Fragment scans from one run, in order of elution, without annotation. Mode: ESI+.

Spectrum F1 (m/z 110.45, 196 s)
Peak m/z | Int.
58.064 | 100
59.072 | 29
65.038 | 5
65.040 | 4
77.035 | 4
77.040 | 3
85.073 | 6
93.044 | 3

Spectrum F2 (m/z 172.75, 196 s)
Peak m/z | Int.
70.052 | 5
70.061 | 6
85.074 | 100
107.048 | 5
132.042 | 6
132.079 | 6
135.040 | 5
135.043 | 5
142.095 | 58
160.074 | 12

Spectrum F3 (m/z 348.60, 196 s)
Peak m/z | Int.
121.062 | 32
136.059 | 27
192.081 | 17
327.082 | 23
332.167 | 100
333.143 | 21
333.176 | 24
335.170 | 61
336.196 | 19
345.151 | 21

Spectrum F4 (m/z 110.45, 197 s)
Peak m/z | Int.
51.021 | 3
58.064 | 100
59.071 | 25
65.035 | 4
65.038 | 5
77.037 | 4
85.072 | 4
85.077 | 4
93.044 | 4

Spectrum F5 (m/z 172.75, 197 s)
Peak m/z | Int.
70.063 | 13
85.074 | 100
107.045 | 8
115.052 | 6
132.042 | 7
132.077 | 8
135.040 | 9
135.043 | 7
142.097 | 56
160.072 | 11

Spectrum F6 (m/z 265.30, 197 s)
Peak m/z | Int.
106.062 | 14
106.064 | 15
133.073 | 100
134.077 | 23
134.081 | 37
137.057 | 13
213.065 | 34
213.069 | 31
255.111 | 22
255.115 | 22

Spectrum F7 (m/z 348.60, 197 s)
Peak m/z | Int.
73.047 | 21
100.074 | 22
121.062 | 28
136.061 | 32
327.075 | 44
332.175 | 100
333.163 | 25
335.167 | 99
336.176 | 22
345.143 | 21

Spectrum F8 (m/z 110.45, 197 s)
Peak m/z | Int.
58.064 | 100
59.072 | 22
65.036 | 5
93.042 | 3

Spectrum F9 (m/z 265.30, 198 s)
Peak m/z | Int.
106.062 | 15
106.064 | 15
133.075 | 100
134.079 | 24
134.082 | 35
137.055 | 12
176.128 | 12
213.067 | 36
213.071 | 39
255.113 | 18

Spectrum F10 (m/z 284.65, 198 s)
Peak m/z | Int.
56.047 | 23
72.078 | 22
133.062 | 32
133.065 | 24
175.072 | 30
175.081 | 22
252.153 | 28
252.160 | 26
252.164 | 28
282.170 | 100

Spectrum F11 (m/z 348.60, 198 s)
Peak m/z | Int.
121.061 | 35
136.060 | 34
327.070 | 31
327.077 | 32
332.162 | 27
332.175 | 53
332.182 | 31
333.145 | 28
335.165 | 100
335.178 | 37

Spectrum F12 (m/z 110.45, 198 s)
Peak m/z | Int.
58.064 | 100
59.072 | 26
65.036 | 6
77.037 | 4
93.042 | 5

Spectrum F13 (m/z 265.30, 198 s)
Peak m/z | Int.
106.063 | 17
107.070 | 8
116.045 | 7
133.075 | 100
134.082 | 43
137.059 | 7
176.126 | 12
213.067 | 44
214.072 | 6
255.115 | 21

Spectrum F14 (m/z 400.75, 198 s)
Peak m/z | Int.
114.056 | 14
142.047 | 7
166.070 | 100
167.074 | 8
169.048 | 13
174.072 | 9
216.087 | 5
241.056 | 5
244.080 | 13
266.062 | 9

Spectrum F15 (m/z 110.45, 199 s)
Peak m/z | Int.
58.064 | 100
59.071 | 22
65.036 | 5
77.037 | 3
93.041 | 3

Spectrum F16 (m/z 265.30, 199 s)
Peak m/z | Int.
106.063 | 22
107.072 | 10
133.075 | 100
134.080 | 36
137.057 | 10
176.128 | 20
213.069 | 53
213.075 | 18
255.113 | 23
261.130 | 21

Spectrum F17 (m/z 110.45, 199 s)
Peak m/z | Int.
58.064 | 100
59.072 | 26
65.038 | 5
77.037 | 4
93.044 | 3

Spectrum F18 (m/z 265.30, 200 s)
Peak m/z | Int.
106.063 | 20
107.073 | 11
118.062 | 10
133.075 | 100
134.082 | 32
140.063 | 9
176.130 | 16
213.069 | 44
255.113 | 25
261.130 | 24

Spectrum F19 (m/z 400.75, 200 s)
Peak m/z | Int.
114.053 | 13
114.056 | 11
142.048 | 7
166.070 | 100
169.047 | 12
169.050 | 13
174.075 | 7
244.080 | 8
266.060 | 8
266.069 | 7

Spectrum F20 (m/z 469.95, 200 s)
Peak m/z | Int.
198.074 | 19
359.141 | 56
359.149 | 43
360.142 | 11
433.141 | 18
433.147 | 28
465.190 | 52
465.203 | 100
466.202 | 23
466.211 | 18

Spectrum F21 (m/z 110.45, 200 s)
Peak m/z | Int.
58.064 | 100
59.073 | 19
65.036 | 4
65.039 | 4
93.042 | 4

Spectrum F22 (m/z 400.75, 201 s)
Peak m/z | Int.
114.053 | 13
142.047 | 7
166.070 | 100
167.074 | 6
169.047 | 12
174.074 | 9
174.077 | 9
244.082 | 9
266.060 | 10
266.067 | 11

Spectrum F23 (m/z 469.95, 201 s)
Peak m/z | Int.
129.050 | 12
164.918 | 10
198.074 | 15
274.126 | 10
359.143 | 65
360.142 | 11
441.803 | 9
447.168 | 9
465.206 | 100
466.205 | 28

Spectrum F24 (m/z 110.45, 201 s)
Peak m/z | Int.
58.064 | 100
59.072 | 23
65.038 | 6
77.036 | 3
93.044 | 3

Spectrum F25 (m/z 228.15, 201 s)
Peak m/z | Int.
77.036 | 91
79.053 | 69
89.059 | 82
91.052 | 79
91.054 | 62
93.067 | 80
93.071 | 100
107.050 | 69
111.043 | 76
133.074 | 74

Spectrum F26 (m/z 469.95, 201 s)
Peak m/z | Int.
129.047 | 17
198.070 | 18
359.141 | 68
359.146 | 61
359.154 | 21
433.153 | 12
465.178 | 17
465.202 | 100
466.208 | 23
466.217 | 24

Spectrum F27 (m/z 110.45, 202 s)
Peak m/z | Int.
58.064 | 100
59.072 | 22
65.038 | 5
77.039 | 3
93.041 | 3

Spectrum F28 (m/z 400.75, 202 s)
Peak m/z | Int.
114.051 | 17
142.050 | 9
166.068 | 100
167.068 | 10
167.072 | 12
169.045 | 13
169.048 | 15
244.082 | 11
266.058 | 12
266.067 | 14

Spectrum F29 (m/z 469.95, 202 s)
Peak m/z | Int.
149.018 | 8
164.922 | 9
198.074 | 12
359.146 | 51
360.142 | 12
433.144 | 10
449.177 | 9
463.179 | 10
465.205 | 100
466.205 | 20

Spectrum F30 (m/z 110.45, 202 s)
Peak m/z | Int.
58.064 | 100
59.072 | 28
65.038 | 6
77.037 | 3
93.042 | 5

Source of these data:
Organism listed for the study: Water
Method: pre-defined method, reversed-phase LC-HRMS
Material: river water passive sampler extract
